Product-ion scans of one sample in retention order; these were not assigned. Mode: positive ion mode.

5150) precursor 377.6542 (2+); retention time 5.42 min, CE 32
strong (>30%): 67.9038 84.0811 86.6658 103.7967 110.0724 116.0692 550.8799

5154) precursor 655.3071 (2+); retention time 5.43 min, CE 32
strong (>30%): 110.0714 655.3076
medium (5-30%): 207.1242 235.1194 319.1403 465.2247 493.2190 526.2583 550.7725 564.7717 565.2708 573.7749 646.7998
weak (<5%): 129.1023 156.0766 166.0619 646.3038 817.4022

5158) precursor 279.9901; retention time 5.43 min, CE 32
strong (>30%): 85.0285 105.0336
medium (5-30%): 221.0810 279.9932
weak (<5%): 60.0810 91.0543 162.0555 224.0005

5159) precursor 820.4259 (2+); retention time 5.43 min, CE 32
strong (>30%): 820.4250
medium (5-30%): 129.1023 186.1237 214.1182 738.3858 747.3984 811.9149
weak (<5%): 130.0505 141.1023 147.0765 185.1651 690.8547 691.3514 738.8855 747.8876 811.4133 812.4189 941.4797

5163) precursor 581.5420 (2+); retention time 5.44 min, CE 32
strong (>30%): 84.0451 84.0809 86.0963 110.0713 129.1018 130.0506 147.0770 566.2555 576.7700 577.0076
medium (5-30%): 101.0712 102.0557 136.0769 185.1639 302.7673 470.1690 551.2520 566.5020

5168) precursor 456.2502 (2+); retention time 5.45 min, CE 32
strong (>30%): 72.0812 86.0967 110.0713 201.1239
medium (5-30%): 70.0653 84.0446 84.0812 96.1943 120.0826 129.1022 193.1799 302.7859

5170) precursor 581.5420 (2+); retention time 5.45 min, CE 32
strong (>30%): 84.0444 84.0809 86.0963 110.0716 129.1023 147.0763
medium (5-30%): 101.0710 102.0551 112.0861 130.0501 136.0765 176.1167 195.0803 577.0269 577.5156 577.7772 577.9973 630.5997

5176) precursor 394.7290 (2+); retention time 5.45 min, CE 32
strong (>30%): 72.0808 86.0965 90.0549 129.1024 327.2021 385.7240
medium (5-30%): 84.0444 84.0808 101.0707 140.0700 184.1081 189.1228 212.1028 240.1351 282.6637 327.7018 386.2250 583.3116

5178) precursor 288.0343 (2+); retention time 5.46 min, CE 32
strong (>30%): 244.0451
medium (5-30%): 99.0442 105.0337 118.0652 199.0969 233.0288 262.0556 288.0366
weak (<5%): 80.9450 180.0665 192.0352 232.0456 236.0244 397.0688

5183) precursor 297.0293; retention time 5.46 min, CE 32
strong (>30%): 133.0524 165.9713 210.9679 265.0202 281.0507 283.0298
medium (5-30%): 55.9348 73.0472 105.0343 107.0728 183.9814 193.9924 221.0148 221.9842 222.9918 225.0468 228.9800 266.9960

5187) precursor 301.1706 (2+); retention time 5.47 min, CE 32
strong (>30%): 70.0652 195.1129
medium (5-30%): 85.0279 97.0654 105.0338 116.0714 126.0557 132.5888 167.1186 181.1163 213.1233 283.0517 292.1671 303.0536 361.2250 389.2162 390.2193
weak (<5%): 285.0305

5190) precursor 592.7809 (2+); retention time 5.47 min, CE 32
strong (>30%): 84.0444 86.0965 110.0715 201.1230 714.6951
medium (5-30%): 84.0811 88.0397 101.0713 129.1028 130.0504 147.0771 187.1081 584.2895 615.3154 677.0161 704.3481 710.3657 715.0220

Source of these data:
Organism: Homo sapiens
Mass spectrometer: Thermo Q Exactive HF-X Orbitrap
Material: seminal plasma
Clinical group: normal semen quality
Birth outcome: Not-live birth
Run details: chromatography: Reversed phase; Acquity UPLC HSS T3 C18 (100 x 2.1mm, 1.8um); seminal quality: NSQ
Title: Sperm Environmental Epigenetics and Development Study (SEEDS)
